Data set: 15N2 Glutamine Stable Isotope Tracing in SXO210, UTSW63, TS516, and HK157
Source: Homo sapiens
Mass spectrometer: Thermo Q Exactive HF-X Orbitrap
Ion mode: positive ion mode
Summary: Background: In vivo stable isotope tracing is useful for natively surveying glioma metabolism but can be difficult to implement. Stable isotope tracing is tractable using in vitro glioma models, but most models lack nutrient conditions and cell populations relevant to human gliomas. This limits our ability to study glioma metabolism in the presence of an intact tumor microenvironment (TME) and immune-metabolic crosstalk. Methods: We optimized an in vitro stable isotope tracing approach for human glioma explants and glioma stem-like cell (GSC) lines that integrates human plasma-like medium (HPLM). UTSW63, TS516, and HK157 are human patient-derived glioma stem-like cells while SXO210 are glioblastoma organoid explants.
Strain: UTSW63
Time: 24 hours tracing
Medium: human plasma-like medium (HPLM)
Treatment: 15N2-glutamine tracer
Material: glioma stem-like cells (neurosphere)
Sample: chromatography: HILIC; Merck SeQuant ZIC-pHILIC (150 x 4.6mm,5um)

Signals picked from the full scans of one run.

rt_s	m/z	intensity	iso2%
442	132.065	4.8e5	-
444	132.066	7.4e5	-
447	132.104	1.7e6	-
447	221.017	3.1e5	-
448	133.080	1.9e7	-
448	132.085	9.3e5	-
448	224.842	3.3e5	-
448	338.049	2.8e5	-
448	384.064	2.6e5	-
449	258.109	2.0e7	-
449	280.091	3.1e6	-
449	296.064	1.9e6	8
449	114.066	1.3e6	-
449	190.129	6.9e5	-
450	132.076	4.6e8	-
450	170.032	4.0e6	7
450	154.058	3.5e6	-
450	191.124	3.0e6	-
450	263.145	2.0e6	-
450	136.048	1.3e6	-
450	176.040	9.3e5	-
450	192.014	8.1e5	-
450	104.107	7.7e5	-
450	224.844	4.7e5	-
450	285.127	2.8e5	-
450	433.142	2.8e5	-
450	329.091	2.6e5	-
451	133.073	2.0e6	-
451	345.064	2.6e5	-
452	90.055	6.7e6	-
452	132.049	3.6e6	-
452	132.105	2.6e6	-
456	120.065	3.4e6	-
456	89.071	9.8e5	-
456	102.055	4.4e5	-
456	74.060	4.2e5	-
456	164.029	3.2e5	-
456	157.079	2.5e5	-
461	89.071	8.9e5	-
462	126.022	1.2e7	-
462	112.895	1.4e6	-
462	96.922	1.3e6	-
462	80.948	1.0e6	-
462	114.892	3.6e5	-
462	82.945	3.1e5	-
462	98.918	3.0e5	-
463	156.076	9.0e6	-
463	185.959	3.1e6	-
463	110.071	1.7e6	-
463	104.070	5.1e5	-
463	313.982	4.7e5	-
463	227.943	2.5e5	-
464	122.081	1.4e7	-
464	130.050	4.2e6	-
464	333.085	6.2e5	-
464	274.091	5.4e5	-
464	231.061	3.6e5	-
464	315.078	3.6e5	-
464	310.112	2.8e5	-
464	711.066	2.7e5	-
465	212.095	1.1e7	3
465	332.561	6.6e5	-
465	167.048	4.1e5	-
465	715.061	2.5e5	-
466	126.022	7.2e7	3
466	148.004	7.8e6	-
466	169.985	4.1e6	4
466	163.977	2.9e6	-
466	251.036	1.5e6	-
466	201.933	1.3e6	-
466	271.142	9.1e5	-
466	198.088	8.9e5	-
466	348.929	8.3e5	-
466	155.080	8.3e5	29
466	316.981	6.6e5	-
466	119.104	6.4e5	-
466	420.013	5.5e5	-
466	523.046	4.6e5	-
466	143.048	4.4e5	-
466	441.995	4.2e5	-
466	398.031	4.1e5	-
466	463.977	3.7e5	-
466	273.018	3.3e5	-
466	457.969	3.3e5	-
466	364.903	3.3e5	-
466	360.148	3.0e5	-
466	773.075	2.6e5	-
467	147.076	8.4e7	-
467	130.050	5.0e7	-
467	84.044	1.5e7	-
467	332.955	1.3e6	-
467	365.104	1.3e6	-
467	381.078	7.7e5	-
467	101.071	7.0e5	-
467	479.951	6.1e5	-
467	435.987	3.4e5	-
467	495.925	3.1e5	-
467	542.066	2.9e5	-
467	224.843	2.8e5	-
467	294.999	2.6e5	-
467	171.076	2.6e5	-
470	206.124	4.6e5	-
470	354.009	2.8e5	-
471	169.058	3.9e6	-
471	664.114	3.4e6	5
471	185.032	1.8e6	-
471	686.095	5.3e5	-
471	564.048	4.0e5	-
472	191.040	1.9e6	-
472	207.013	1.5e6	7
473	147.076	4.3e7	-
473	130.050	2.5e7	-
474	123.055	3.6e5	-
477	104.107	1.6e6	-
478	133.060	1.6e6	-
478	473.118	3.9e5	-
481	118.086	2.5e6	-
483	76.039	3.4e6	-
486	243.121	1.0e6	-
487	184.073	1.2e8	-
487	367.138	1.1e7	1
487	206.055	6.0e6	-
487	222.028	5.3e6	5
487	86.096	1.0e6	-
487	389.120	9.3e5	-
487	271.142	7.9e5	-
487	427.104	5.6e5	-
487	405.093	3.5e5	-
487	98.984	2.7e5	-
488	262.050	3.7e6	-
488	216.062	1.2e6	-
488	513.137	8.4e5	-
488	124.999	7.0e5	-
488	535.119	5.3e5	-
488	179.048	4.1e5	-
488	238.044	3.4e5	-
488	348.043	2.8e5	-
488	395.159	2.7e5	-
489	308.090	2.9e7	2
489	106.050	2.5e6	-
491	148.060	1.2e7	-
491	104.107	8.5e6	-
491	330.072	7.3e6	3
491	84.044	1.8e6	-
491	352.054	7.9e5	-
492	346.046	5.3e6	1
492	83.060	1.1e6	-
492	368.028	5.4e5	-
492	390.009	4.0e5	-
493	130.050	1.1e7	-
493	102.055	2.3e6	-
494	84.044	2.5e7	-
494	176.102	5.1e6	-
494	122.081	5.1e6	-
494	159.076	3.6e6	-
494	214.058	2.9e6	4
494	198.084	1.9e6	-
494	156.076	9.9e5	-
494	374.035	4.8e5	-
494	148.028	4.3e5	-
495	186.016	9.0e5	-
495	85.047	8.0e5	-
495	381.078	5.3e5	-
495	113.070	2.8e5	-
496	148.060	1.4e8	-
496	130.050	2.6e7	-
496	102.055	6.6e6	-
496	192.024	3.3e6	-
496	250.050	2.3e6	7
496	207.997	1.6e6	-
496	170.042	9.1e5	-
496	365.104	9.0e5	-
496	234.076	6.1e5	-
496	361.058	5.8e5	-
496	229.979	4.8e5	-
496	383.039	3.3e5	-
496	399.014	3.2e5	-
496	80.049	3.0e5	-
496	85.028	2.8e5	-
496	223.971	2.7e5	-
496	224.842	2.6e5	-
498	104.107	9.1e6	-
498	214.005	4.9e5	-
498	377.032	3.4e5	-
501	83.060	9.5e5	-
503	104.107	8.5e6	-
503	134.045	4.4e6	-
503	178.008	5.2e5	-
504	489.113	7.6e5	2
504	88.039	3.5e5	-
504	193.982	3.1e5	-
506	122.081	6.7e6	-
506	112.050	3.2e5	-
507	89.071	1.5e6	-
508	315.079	1.5e6	-
508	156.076	7.3e5	-
509	331.044	4.3e6	1
509	353.026	1.4e6	-
509	368.999	4.2e5	-
509	375.007	2.9e5	-
510	144.927	4.9e5	-
510	128.953	4.5e5	-
511	118.086	2.2e6	-
513	75.055	5.6e5	-
515	212.052	3.9e5	-
516	142.026	6.6e6	-
517	122.081	7.3e6	-
517	185.990	8.4e5	-
519	164.008	2.0e6	-
519	201.964	7.6e5	-
519	179.981	3.0e5	-
519	207.971	2.7e5	-
523	142.026	6.6e6	-
523	104.107	5.2e6	-
523	106.086	4.3e6	-
523	89.071	1.6e6	-
523	149.023	2.9e5	-
524	399.143	1.4e6	-
524	203.052	4.8e5	-
524	346.008	3.3e5	-
527	250.050	1.4e6	-
527	376.992	4.3e5	-
528	317.055	8.6e6	1
528	339.037	1.2e6	-
528	220.018	3.3e5	-
528	361.018	3.2e5	-
528	141.113	3.0e5	-
529	88.075	1.4e6	-
529	198.037	1.2e6	-
529	214.010	5.1e5	-
529	322.104	2.7e5	-
531	122.081	9.4e6	-
531	263.123	1.3e6	-
532	212.043	2.0e7	-
532	106.086	1.3e7	-
532	234.024	1.2e6	-
532	216.013	8.5e5	-
532	249.998	7.9e5	-
532	237.995	4.0e5	-
532	253.969	3.6e5	-
532	136.048	3.4e5	-
534	184.073	1.9e6	-
534	132.076	1.0e6	-
534	223.074	6.9e5	-
534	112.050	4.3e5	-
534	114.066	4.1e5	-
534	423.077	3.6e5	-
535	212.094	4.1e6	2
535	324.057	3.6e5	-
536	331.053	1.6e6	7
537	315.079	1.8e7	1
537	293.097	2.1e6	-
537	138.055	2.0e6	-
537	355.010	1.3e6	53
537	144.065	4.9e5	-
537	359.006	3.6e5	-
538	204.086	3.0e6	-
538	186.075	1.5e6	-
538	630.068	1.1e6	5
538	426.989	7.8e5	-
538	646.042	4.8e5	9
538	405.007	3.4e5	-
538	96.044	3.2e5	-
539	608.086	1.3e6	5
539	83.060	9.1e5	-
539	652.050	6.3e5	5
539	171.148	5.6e5	-
539	668.024	4.1e5	9
539	674.032	2.7e5	-
542	122.081	8.8e6	-
542	350.014	2.3e6	-
542	371.996	5.9e5	-
543	118.086	2.3e6	-
543	89.071	1.7e6	-
543	104.070	6.1e5	-
550	122.081	7.1e6	-
556	149.023	3.0e5	-
556	166.107	2.6e5	-
557	132.076	8.4e5	-
563	83.060	7.9e5	-
564	118.086	2.4e6	-
565	122.081	7.8e6	-
565	231.062	3.4e6	-
565	253.043	4.8e5	-
565	285.068	2.6e5	-
566	269.017	6.1e5	7
569	118.086	2.2e6	-
570	89.071	1.8e6	-
570	104.070	5.3e5	-
573	122.081	7.7e6	-
576	405.008	6.1e5	-
583	128.953	9.3e5	-
585	144.927	1.1e6	-
590	88.075	6.1e5	-
591	75.055	5.9e5	-
591	171.148	4.8e5	-
592	118.086	2.1e6	-
595	122.081	8.2e6	-
595	118.086	2.5e6	-
595	89.071	2.0e6	-
595	150.112	3.1e5	-
597	551.952	3.2e5	-
598	613.156	7.1e5	7
599	508.001	3.3e6	2
599	529.970	1.0e6	11
599	83.060	8.6e5	-
599	529.983	5.5e5	-
599	315.078	3.4e5	-
604	90.091	4.0e5	-
606	88.075	5.7e5	-
609	122.081	7.9e6	-
610	78.955	3.6e5	-
611	89.071	1.8e6	-
611	160.901	5.1e5	-
613	89.071	1.9e6	-
619	122.081	7.6e6	-
620	118.086	2.6e6	-
620	83.060	8.2e5	-
620	132.076	8.0e5	-
620	148.060	5.0e5	-
620	171.148	4.9e5	-
622	349.060	3.2e5	-
623	365.034	2.9e5	-
624	122.081	8.6e6	-
624	327.079	3.8e6	1
624	343.053	3.3e6	4
624	305.097	1.5e6	-
624	148.060	6.9e5	-
624	84.044	3.5e5	-
625	164.920	4.0e5	-
625	130.049	2.7e5	-
627	315.079	7.0e6	1
627	293.097	5.5e6	-
627	142.938	1.1e6	-
627	263.086	6.0e5	-
627	308.090	4.9e5	-
627	331.052	4.2e5	8
627	278.861	4.1e5	-
627	262.887	3.2e5	-
627	196.868	3.0e5	-
627	171.112	2.6e5	-
629	180.894	5.8e5	-
629	164.920	5.4e5	-
629	158.912	5.4e5	-
632	118.086	2.6e6	-
636	122.081	7.2e6	-
636	89.071	2.1e6	-
640	160.901	5.2e5	-
643	122.081	7.4e6	-
643	144.927	1.3e6	-
643	88.075	5.9e5	-
648	118.086	2.4e6	-
650	484.973	2.8e5	-
654	122.081	7.7e6	-
658	128.953	9.9e5	-
661	122.081	7.6e6	-
663	83.060	7.9e5	-
666	118.086	2.6e6	-
666	131.081	3.8e5	-
673	83.060	5.8e5	-
674	122.081	7.5e6	-
680	122.081	7.2e6	-
686	89.071	2.0e6	-
687	160.901	4.4e5	-
693	122.081	7.8e6	-
695	118.086	2.4e6	-
697	171.148	5.0e5	-
701	122.081	8.3e6	-
709	89.071	2.3e6	-
709	116.070	7.4e5	-
709	133.097	7.1e5	-
715	83.060	5.3e5	-
716	122.081	7.3e6	-
719	118.086	2.4e6	-
726	122.081	8.3e6	-
727	89.071	2.2e6	-
729	118.086	2.6e6	-
730	122.081	7.5e6	-
733	122.081	8.7e6	-
733	118.086	2.7e6	-
733	150.112	3.2e5	-
734	89.071	2.3e6	-
741	118.086	2.6e6	-
746	171.148	4.7e5	-
751	122.081	8.4e6	-
754	128.953	7.0e5	-
755	171.148	4.7e5	-
756	83.060	4.9e5	-
768	89.071	2.4e6	-
769	118.086	2.4e6	-
769	149.023	3.5e5	-
769	166.107	2.7e5	-
770	122.081	9.2e6	-
770	322.075	8.4e5	-
770	344.058	8.0e5	-
770	360.031	2.8e5	7
771	118.086	2.8e6	-
773	130.086	4.5e5	-
775	147.112	8.8e5	-
775	126.970	3.0e5	-
